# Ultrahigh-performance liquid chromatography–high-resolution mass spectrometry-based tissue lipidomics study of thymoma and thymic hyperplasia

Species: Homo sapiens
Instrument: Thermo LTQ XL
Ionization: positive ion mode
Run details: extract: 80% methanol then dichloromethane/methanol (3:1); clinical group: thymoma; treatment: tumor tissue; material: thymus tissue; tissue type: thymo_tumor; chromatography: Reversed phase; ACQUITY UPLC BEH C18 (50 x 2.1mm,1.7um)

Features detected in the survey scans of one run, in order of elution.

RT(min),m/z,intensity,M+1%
13.40,814.280,9.2e3,71
13.40,109.075,6.8e3,-
13.41,759.201,1.1e4,-
13.41,196.799,6.9e3,-
13.43,764.213,7.1e3,30
13.45,240.180,7.0e3,-
13.45,758.287,5.7e3,71
13.47,758.175,6.5e3,66
13.52,132.101,8.4e4,-
13.54,111.091,4.6e4,-
13.54,633.627,1.9e4,36
13.54,802.628,1.2e4,47
13.56,145.169,8.6e4,5
13.56,186.043,9.8e3,-
13.58,759.263,6.5e3,45
13.59,773.649,1.0e4,-
13.61,113.107,5.5e4,-
13.63,114.091,9.2e3,-
13.63,196.801,6.0e3,-
13.65,384.934,7.8e3,-
13.69,130.158,2.4e4,-
13.69,294.981,5.7e3,-
13.72,104.106,2.1e4,-
13.72,528.511,1.2e4,-
13.72,531.348,6.2e3,-
13.76,750.625,1.8e4,-
13.78,850.667,7.6e4,43
13.78,829.676,1.2e4,-
13.80,614.570,6.5e4,31
13.80,196.804,6.4e3,-
13.83,830.679,6.6e3,-
13.85,586.539,3.1e4,27
13.85,792.668,7.0e3,-
13.85,374.361,5.8e3,-
13.87,330.336,3.0e4,-
13.87,530.345,2.2e4,-
13.87,667.524,5.9e3,64
13.91,774.635,5.1e4,39
13.91,782.603,3.7e4,40
13.91,824.650,3.6e4,41
13.91,688.585,1.9e4,48
13.91,716.616,1.3e4,55
13.91,665.491,6.8e3,44
13.91,762.598,6.7e3,55
13.92,800.650,1.7e4,43
13.92,818.587,1.1e4,48
13.92,618.512,6.8e3,22
13.92,633.483,5.9e3,-
13.98,617.509,1.6e4,-
13.98,151.096,6.5e3,-
13.99,614.559,1.4e4,-
13.99,806.602,1.0e4,41
13.99,196.802,7.1e3,-
13.99,818.683,6.3e3,-
14.01,358.367,3.0e4,-
14.01,659.642,5.7e3,-
14.05,643.524,1.0e4,45
14.07,552.569,1.9e4,30
14.07,196.799,7.1e3,-
14.07,780.586,6.9e3,53
14.08,1134.783,1.2e4,75
14.10,730.572,2.3e4,43
14.10,798.597,1.4e4,23
14.12,828.689,1.0e4,67
14.12,824.613,8.0e3,43
14.12,760.583,7.7e3,-
14.14,623.643,2.9e4,38
14.16,826.664,1.9e4,51
14.16,1108.768,7.7e3,59
14.17,692.616,2.7e4,38
14.17,516.424,2.2e4,24
14.17,488.392,6.8e3,25
14.19,664.585,3.2e4,-
14.21,640.575,9.2e3,-
14.23,630.616,2.2e4,39
14.23,716.637,2.0e4,42
14.23,506.527,1.2e4,33
14.23,675.674,1.1e4,35
14.23,569.596,8.3e3,33
14.23,706.572,6.1e3,44
14.24,814.586,5.6e3,-
14.26,813.735,2.0e4,57
14.26,951.631,1.1e4,48
14.26,196.801,9.5e3,-
14.26,1017.623,8.2e3,-
14.28,883.645,7.5e4,45
14.28,688.606,1.2e4,38
14.28,198.680,6.9e3,-
14.28,813.436,6.4e3,157
14.29,835.662,5.9e4,43
14.29,814.663,4.4e4,28
14.29,825.659,2.0e4,96
14.29,203.424,1.3e4,20
14.29,666.656,9.4e3,-
14.29,813.486,8.5e3,104
14.29,814.604,7.6e3,-
14.29,203.674,6.7e3,-
14.29,814.566,6.3e3,-
14.29,814.841,6.3e3,-
14.29,813.445,5.7e3,162
14.31,972.732,8.5e4,61
14.31,892.676,4.6e4,56
14.31,814.724,3.0e4,15
14.31,596.615,1.3e4,26
14.31,621.626,5.6e3,40
14.33,532.543,5.7e4,31
14.33,852.680,1.5e4,57
14.33,813.769,1.4e4,82
14.33,273.493,8.2e3,-
14.33,836.683,6.9e3,-
14.33,812.654,6.0e3,118
14.34,549.570,1.3e4,27
14.34,787.621,9.1e3,59
14.34,787.595,8.7e3,-
14.34,198.677,6.2e3,-
14.36,595.612,3.9e4,-
14.36,495.523,2.7e4,32
14.36,639.638,2.0e4,48
14.36,198.682,8.4e3,-
14.37,826.673,4.8e4,48
14.37,583.612,3.6e4,31
14.37,857.628,2.1e4,49
14.37,628.599,1.3e4,52
14.37,196.802,1.2e4,-
14.37,494.564,1.0e4,-
14.37,866.659,6.5e3,47
14.39,839.697,7.8e4,40
14.39,946.715,2.7e4,58
14.39,918.691,9.1e3,51
14.39,982.000,8.1e3,62
14.41,809.648,1.2e4,-
14.41,1150.112,7.8e3,91
14.41,788.698,7.0e3,-
14.42,800.658,2.2e4,44
14.42,665.653,1.5e4,-
14.42,788.651,1.2e4,-
14.42,682.596,1.2e4,64
14.42,654.564,1.1e4,-
14.42,878.695,9.1e3,-
14.42,652.621,6.3e3,52
14.42,312.016,5.9e3,-
14.44,692.617,7.2e4,32
14.44,620.596,5.9e4,35
14.44,648.628,2.0e4,34
14.46,1008.017,4.7e4,60
14.46,771.635,6.7e3,-
14.49,544.455,2.2e4,25
14.49,868.675,2.0e4,66
14.49,1173.189,1.0e4,90
14.49,663.674,8.3e3,42
14.49,564.569,7.9e3,-
14.49,940.737,6.1e3,-
14.51,547.554,7.4e4,28
14.51,698.252,3.8e4,41
14.51,1034.033,2.1e4,63
14.51,637.660,1.3e4,55
14.51,661.641,1.1e4,-
14.51,658.622,6.6e3,-
14.51,198.680,6.4e3,-
14.51,780.669,6.2e3,52
14.52,792.668,1.5e4,-
14.52,850.628,8.6e3,51
14.52,632.606,8.5e3,-
14.52,806.684,7.1e3,54
14.52,752.637,5.7e3,-
14.54,894.691,1.3e4,49
14.54,832.660,1.2e4,59
14.54,505.503,6.7e3,-
14.56,800.614,3.8e4,51
14.56,855.736,2.5e4,47
14.56,902.695,1.3e4,54
14.56,504.487,6.7e3,-
14.57,708.612,8.0e4,30
14.57,777.779,5.7e4,45
14.57,774.599,4.2e4,43
14.57,680.580,3.2e4,38
14.57,639.647,1.0e4,-
14.57,793.670,1.0e4,-
14.59,824.612,1.4e4,42
14.59,620.606,1.2e4,41
14.59,594.590,1.2e4,35
14.59,292.299,1.1e4,-
14.59,803.793,1.1e4,-
14.61,734.626,1.5e4,47
14.61,665.664,1.2e4,38
14.61,706.595,8.4e3,37
14.61,139.122,8.3e3,-
14.62,556.543,3.2e4,31
14.62,506.527,3.1e4,35
14.62,661.658,2.6e4,38
14.62,522.595,2.0e4,37
14.62,766.653,1.9e4,66
14.62,583.612,1.8e4,40
14.62,768.669,1.0e4,-
14.62,267.982,1.0e4,-
14.62,1036.049,6.4e3,76
14.64,690.601,5.1e4,30
14.64,718.631,2.5e4,39
14.64,572.486,1.4e4,32
14.64,196.796,1.0e4,-
14.64,638.651,9.1e3,-
14.64,384.934,7.5e3,-
14.64,826.629,5.5e3,-
14.66,872.634,1.0e4,52
14.67,268.300,8.4e4,15
14.67,549.570,4.2e4,28
14.67,558.559,1.7e4,46
14.69,794.685,3.3e4,55
14.69,834.281,1.2e4,-
14.71,789.683,4.5e4,42
14.71,883.248,2.1e4,78
14.71,838.230,1.8e4,30
14.71,679.669,8.5e3,41
14.71,888.299,6.6e3,-
14.71,889.300,6.5e3,65
14.72,827.698,4.8e4,37
14.72,634.611,2.6e4,37
14.74,643.632,7.1e3,-
14.76,846.618,3.0e4,44
14.76,660.638,2.3e4,-
14.76,820.700,1.9e4,43
14.76,740.636,6.5e3,-
14.76,578.604,6.2e3,-
14.77,577.601,9.7e3,-
14.77,608.596,8.0e3,35
14.79,871.643,5.9e3,-
14.81,664.621,2.3e4,37
14.81,904.711,2.1e4,54
14.81,238.094,1.1e4,-
14.81,460.267,6.7e3,-
14.82,852.682,5.9e4,40
14.82,828.681,3.1e4,62
14.82,598.575,2.6e4,30
14.82,619.525,2.5e4,40
14.82,579.532,8.6e3,53
14.82,812.695,7.0e3,-
14.84,680.478,3.7e4,-
14.84,518.527,3.4e4,30
14.84,623.643,1.7e4,35
14.84,667.506,1.6e4,34
14.84,776.650,1.5e4,45
14.84,550.626,1.4e4,37
14.84,535.553,8.6e3,33
14.84,635.498,6.6e3,-
14.84,638.606,6.5e3,43
14.84,722.626,5.9e3,58
14.86,250.956,4.8e4,-
14.86,596.595,2.8e4,-
14.86,834.634,2.0e4,50
14.86,254.284,1.5e4,-
14.86,694.631,1.2e4,63
14.86,645.539,8.4e3,36
14.86,600.518,7.8e3,-
14.88,666.601,3.3e4,36
14.88,948.782,9.8e3,-
14.88,736.540,6.9e3,-
14.89,709.512,2.9e4,-
14.89,854.697,2.0e4,60
14.89,196.794,8.1e3,-
14.89,265.195,6.2e3,-
14.91,628.549,9.5e3,-
14.91,904.757,8.6e3,-
14.91,824.694,8.1e3,41
14.91,1153.825,6.9e3,68
14.93,681.481,1.3e4,-
14.93,705.720,5.8e3,53
14.93,974.798,5.6e3,-
14.94,708.510,8.4e4,-
14.94,798.679,4.1e4,47
14.94,1136.799,2.8e4,57
14.94,580.601,2.1e4,50
14.94,710.515,6.7e3,-
14.94,834.715,6.3e3,58
14.94,625.658,5.6e3,-
14.96,651.674,7.1e4,33
14.96,684.611,3.3e4,41
14.96,656.580,2.3e4,39
14.96,930.773,1.6e4,70
14.96,716.636,7.7e3,-
14.98,844.676,3.8e4,51
14.98,956.787,1.5e4,60
14.98,902.740,6.5e3,64
15.00,870.691,2.8e4,64
15.00,920.706,1.5e4,68
15.00,958.803,1.2e4,-
15.00,744.668,9.1e3,47
15.01,774.270,3.9e4,-
15.01,803.699,5.9e3,-
15.03,630.617,7.9e4,35
15.03,670.609,4.1e4,45
15.03,880.712,1.4e4,65
15.03,721.715,1.3e4,47
15.03,198.684,7.0e3,-
15.03,749.747,6.2e3,-
15.05,815.654,1.4e4,-
15.05,718.591,1.1e4,57
15.05,196.797,1.1e4,-
15.05,928.756,9.1e3,59
15.05,894.692,8.1e3,68
15.05,740.572,6.3e3,-
15.05,808.700,5.8e3,-
15.06,974.747,4.0e4,53
15.06,775.269,1.7e4,37
15.06,273.493,7.6e3,-
15.06,605.603,6.9e3,-
15.08,885.660,3.3e4,42
15.08,837.678,2.4e4,62
15.08,591.581,8.1e3,-
15.08,827.675,7.3e3,-
15.08,198.685,6.6e3,-
15.08,1154.147,6.3e3,69
15.08,203.927,6.3e3,-
15.08,896.706,6.1e3,77
15.09,667.669,7.7e4,34
15.09,828.689,2.1e4,59
15.09,674.642,1.3e4,53
15.09,196.799,1.2e4,-
15.09,568.564,1.1e4,37
15.09,604.599,8.8e3,-
15.09,719.700,7.6e3,-
15.09,701.569,6.4e3,-
15.09,953.645,6.4e3,57
15.11,710.627,8.4e4,33
15.11,736.643,5.3e4,35
15.11,523.554,5.1e4,25
15.11,682.596,4.8e4,39
15.11,708.611,3.3e4,45
15.11,482.952,1.2e4,60
15.11,762.658,8.8e3,72
15.11,734.627,7.2e3,37
15.11,779.795,5.6e3,-
15.13,805.809,2.8e4,45
15.13,266.284,2.1e4,13
15.13,1038.064,1.1e4,83
15.13,565.564,6.5e3,56
15.14,558.559,6.0e4,24
15.14,663.674,3.3e4,42
15.14,746.626,6.6e3,-
15.16,1064.079,1.9e4,69
15.16,828.643,8.5e3,49
15.16,575.585,8.5e3,-
15.16,938.777,6.1e3,-
15.19,802.629,1.5e4,50
15.19,838.709,8.6e3,51
15.21,101.030,5.1e4,-
15.21,957.266,1.7e4,96
15.21,196.798,1.1e4,-
15.21,907.217,9.7e3,74
15.21,907.297,8.8e3,85
15.21,908.214,8.4e3,41
15.21,532.525,8.3e3,-
15.21,948.280,7.5e3,57
15.21,947.281,5.6e3,-
15.23,665.689,1.8e4,41
15.23,597.599,1.1e4,-
15.23,834.676,1.0e4,48
15.23,857.752,8.0e3,71
15.23,950.799,7.6e3,77
15.23,584.574,7.2e3,-
15.23,640.621,6.0e3,-
15.24,650.642,3.0e4,44
15.24,620.631,2.0e4,43
15.24,822.715,1.1e4,45
15.26,795.688,7.2e3,-
15.26,532.520,5.7e3,-
15.26,939.780,5.7e3,-
15.28,560.574,2.8e4,31
15.28,586.590,7.5e3,55
15.29,817.714,3.2e4,39
15.29,624.627,2.3e4,-
15.29,874.651,1.3e4,42
15.29,761.646,9.0e3,-
15.29,863.750,7.8e3,-
15.29,716.587,7.7e3,-
15.29,689.689,6.7e3,51
15.29,696.611,6.3e3,50
15.31,904.757,2.4e4,50
15.31,223.148,8.2e3,-
15.33,830.698,6.6e4,35
15.33,932.789,4.2e4,59
15.33,906.728,1.3e4,62
15.33,662.642,1.2e4,55
15.35,958.804,2.8e4,57
15.35,829.713,2.6e4,-
15.35,930.772,2.0e4,57
15.35,856.712,1.5e4,51
15.35,862.746,1.2e4,-
15.36,636.628,8.9e4,29
15.36,880.713,3.3e4,53
15.36,804.681,1.2e4,52
15.36,681.685,1.2e4,35
15.36,936.819,5.6e3,55
15.38,760.642,1.5e4,-
15.38,961.821,7.5e3,-
15.38,668.652,6.9e3,50
15.40,942.809,4.2e4,56
15.40,888.763,4.1e4,52
15.40,647.556,2.2e4,28
15.40,724.524,1.3e4,38
15.40,715.584,1.2e4,-
